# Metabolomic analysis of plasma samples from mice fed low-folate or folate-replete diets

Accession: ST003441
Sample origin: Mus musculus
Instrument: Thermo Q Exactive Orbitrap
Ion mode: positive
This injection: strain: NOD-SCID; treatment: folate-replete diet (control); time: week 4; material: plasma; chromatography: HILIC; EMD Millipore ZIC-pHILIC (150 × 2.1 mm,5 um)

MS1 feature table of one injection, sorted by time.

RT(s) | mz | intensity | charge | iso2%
1106 | 143.927 | 1.7e5 | - | -
1106 | 324.830 | 1.6e5 | - | -
1106 | 308.856 | 1.4e5 | - | -
1106 | 127.953 | 1.3e5 | - | -
1106 | 202.892 | 9.8e4 | - | -
1106 | 200.921 | 8.7e4 | - | -
1106 | 266.152 | 8.1e4 | - | -
1106 | 186.918 | 7.4e4 | - | -
1107 | 282.839 | 9.2e5 | - | -
1107 | 322.832 | 6.4e5 | - | -
1107 | 96.928 | 5.1e5 | - | -
1107 | 216.868 | 3.5e5 | - | -
1107 | 428.796 | 2.3e5 | - | -
1107 | 284.837 | 2.0e5 | - | -
1107 | 240.886 | 1.6e5 | - | -
1107 | 218.103 | 1.4e5 | - | -
1107 | 390.801 | 1.1e5 | - | -
1107 | 406.776 | 1.0e5 | - | -
1107 | 374.827 | 9.4e4 | - | -
1107 | 173.057 | 9.4e4 | - | -
1107 | 232.842 | 9.4e4 | - | -
1107 | 218.866 | 8.1e4 | - | -
1108 | 298.813 | 5.7e5 | - | -
1108 | 388.803 | 3.7e5 | - | -
1108 | 404.777 | 2.7e5 | - | -
1108 | 245.979 | 2.0e5 | - | -
1108 | 510.742 | 1.6e5 | - | -
1108 | 420.751 | 1.5e5 | - | -
1108 | 340.804 | 1.1e5 | - | -
1108 | 632.679 | 7.9e4 | - | -
1108 | 332.162 | 7.6e4 | - | -
1108 | 446.768 | 7.3e4 | - | -
1109 | 444.770 | 1.7e5 | - | -
1109 | 180.871 | 1.3e5 | - | -
1109 | 160.967 | 9.8e4 | - | -
1109 | 550.735 | 9.1e4 | - | -
1109 | 429.240 | 9.0e4 | - | -
1109 | 160.896 | 7.5e4 | - | -
1110 | 338.806 | 4.0e5 | - | -
1110 | 300.811 | 1.6e5 | - | -
1110 | 354.780 | 1.5e5 | - | -
1110 | 314.787 | 1.4e5 | - | -
1110 | 460.744 | 1.2e5 | - | -
1110 | 210.089 | 1.2e5 | - | -
1110 | 260.857 | 8.8e4 | - | -
1110 | 277.095 | 8.1e4 | - | -
1110 | 542.690 | 7.9e4 | - | -
1110 | 430.794 | 7.1e4 | - | -
1112 | 198.923 | 5.1e5 | - | -
1112 | 526.716 | 1.2e5 | - | -
1112 | 382.795 | 9.6e4 | - | -
1113 | 288.007 | 1.1e5 | - | -
1113 | 232.040 | 8.0e4 | - | -
1120 | 616.705 | 8.7e4 | - | -
1126 | 421.173 | 2.7e5 | - | -
1127 | 324.908 | 8.0e4 | - | -
1130 | 250.892 | 4.9e5 | - | -
1135 | 113.071 | 8.7e4 | - | -
1135 | 208.155 | 8.2e4 | - | -
1135 | 217.107 | 7.5e4 | - | -
1140 | 290.269 | 1.2e5 | - | -
1142 | 234.918 | 3.5e5 | - | -
1143 | 218.896 | 8.6e4 | - | -
1143 | 189.113 | 7.9e4 | - | -
1143 | 202.918 | 7.0e4 | - | -
1148 | 144.066 | 8.9e4 | - | -
1149 | 235.913 | 1.3e5 | - | -
1151 | 268.893 | 7.9e4 | - | -
1151 | 462.146 | 7.0e4 | - | -
1154 | 149.060 | 9.2e4 | - | -
1157 | 163.133 | 8.2e4 | - | -
1157 | 218.949 | 7.3e4 | - | -
1157 | 290.087 | 7.0e4 | - | -
1158 | 88.076 | 6.5e5 | - | -
1158 | 138.055 | 1.2e5 | - | -
1158 | 164.930 | 1.0e5 | - | -
1158 | 209.069 | 9.3e4 | - | -
1158 | 175.090 | 8.4e4 | - | -
1159 | 212.011 | 9.3e4 | - | -
1160 | 673.229 | 1.6e5 | 1 | -
1164 | 150.027 | 1.3e5 | - | -
1164 | 86.060 | 1.3e5 | - | -
1165 | 166.975 | 9.4e4 | - | -
1166 | 226.937 | 7.5e4 | - | -
1169 | 202.922 | 1.7e5 | - | -
1169 | 212.179 | 1.1e5 | - | -
1169 | 212.127 | 7.2e4 | - | -
1170 | 168.069 | 3.1e5 | - | -
1171 | 193.134 | 1.0e5 | - | -
1174 | 405.199 | 2.7e5 | - | -
1174 | 168.138 | 1.7e5 | - | -
1174 | 212.033 | 1.6e5 | - | -
1175 | 276.196 | 2.9e5 | - | -
1175 | 155.107 | 2.4e5 | - | -
1175 | 109.101 | 1.5e5 | - | -
1175 | 208.191 | 7.3e4 | - | -
1176 | 233.915 | 1.3e5 | - | -
1176 | 172.153 | 8.4e4 | - | -
1177 | 125.107 | 7.9e4 | - | -
1181 | 123.040 | 2.0e5 | - | -
